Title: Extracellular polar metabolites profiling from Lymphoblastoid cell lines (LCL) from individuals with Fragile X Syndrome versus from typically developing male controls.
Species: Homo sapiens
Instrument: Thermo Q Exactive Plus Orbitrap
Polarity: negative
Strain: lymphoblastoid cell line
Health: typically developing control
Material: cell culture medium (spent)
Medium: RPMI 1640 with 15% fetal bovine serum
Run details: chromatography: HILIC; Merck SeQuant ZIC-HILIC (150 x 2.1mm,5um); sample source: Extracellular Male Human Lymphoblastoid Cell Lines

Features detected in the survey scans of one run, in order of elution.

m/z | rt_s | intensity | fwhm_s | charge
257.240 | 499 | 8.2e4 | 4 | -
314.103 | 499 | 8.1e4 | 10 | -
356.149 | 499 | 7.7e4 | 17 | -
357.048 | 499 | 7.2e4 | 20 | -
457.168 | 499 | 7.1e4 | 10 | -
472.065 | 499 | 6.9e4 | 8 | 1
253.056 | 499 | 6.7e4 | 6 | -
330.024 | 499 | 6.6e4 | 13 | -
432.993 | 499 | 6.0e4 | 7 | -
233.103 | 499 | 5.9e4 | 17 | -
96.008 | 501 | 4.7e5 | 26 | -
145.043 | 501 | 3.6e5 | 6 | -
180.066 | 501 | 3.5e5 | 13 | -
145.077 | 501 | 2.8e5 | 7 | -
479.104 | 501 | 2.0e5 | 11 | -
459.170 | 501 | 1.8e5 | 18 | 1
99.055 | 501 | 1.7e5 | 13 | -
271.004 | 501 | 1.3e5 | 10 | -
201.997 | 501 | 1.3e5 | 17 | -
170.045 | 501 | 1.2e5 | 11 | -
217.083 | 501 | 1.0e5 | 8 | -
142.037 | 501 | 9.3e4 | 7 | -
103.998 | 501 | 8.4e4 | 49 | -
481.100 | 501 | 6.8e4 | 14 | -
333.035 | 501 | 2.0e5 | 11 | -
409.041 | 501 | 4.7e4 | 16 | 1
111.019 | 502 | 3.6e5 | 17 | -
108.019 | 502 | 3.0e5 | 21 | -
145.071 | 502 | 3.0e5 | 17 | -
145.006 | 502 | 2.8e5 | 4 | -
97.039 | 502 | 2.7e5 | 31 | -
100.039 | 502 | 2.4e5 | 43 | -
266.088 | 502 | 1.8e5 | 13 | 1
272.078 | 502 | 1.5e5 | 16 | 1
208.984 | 502 | 9.2e4 | 10 | -
236.077 | 502 | 9.0e4 | 8 | -
237.089 | 502 | 7.8e4 | 18 | -
184.984 | 502 | 7.4e4 | 6 | -
289.104 | 502 | 6.3e4 | 11 | -
244.083 | 502 | 6.2e4 | 13 | -
